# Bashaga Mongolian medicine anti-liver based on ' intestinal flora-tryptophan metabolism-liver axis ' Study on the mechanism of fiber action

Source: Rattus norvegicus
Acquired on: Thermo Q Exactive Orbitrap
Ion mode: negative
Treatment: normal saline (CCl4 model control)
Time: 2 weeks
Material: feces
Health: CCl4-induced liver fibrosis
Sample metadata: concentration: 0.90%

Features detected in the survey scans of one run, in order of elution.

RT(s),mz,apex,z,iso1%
435,573.379,3.3e5,-,-
435,240.902,2.6e5,-,-
435,333.205,1.9e5,-,-
435,475.306,9.5e4,-,-
435,502.294,9.4e4,-,-
435,623.325,9.1e4,-,-
435,229.916,6.0e4,-,-
435,539.302,4.3e4,-,-
435,200.805,2.6e4,-,-
437,398.072,2.4e5,-,-
437,564.332,2.3e5,1,48
437,495.278,1.1e5,-,-
437,431.316,8.6e4,-,-
437,241.886,5.0e4,-,-
439,180.918,3.9e5,-,-
439,178.915,1.5e5,-,-
439,398.089,1.3e5,-,-
439,400.069,1.1e5,-,-
439,279.233,1.1e5,-,-
439,323.223,9.2e4,-,-
439,407.211,6.8e4,-,-
439,698.909,5.8e4,-,-
439,619.385,4.2e4,-,-
439,127.014,3.9e4,-,-
439,122.024,3.5e4,-,-
441,480.310,4.3e5,-,-
441,530.302,3.7e5,-,-
441,608.318,3.1e5,1,33
441,396.093,2.4e5,-,-
441,371.152,2.0e5,-,-
441,640.256,1.8e5,-,-
441,612.261,1.7e5,-,-
441,686.260,1.6e5,-,-
441,423.112,8.5e4,-,-
441,590.346,5.7e4,-,-
441,322.851,5.2e4,-,-
441,447.348,4.6e4,-,-
441,198.904,3.3e4,-,-
443,245.904,5.3e4,-,-
443,282.841,3.5e4,-,-
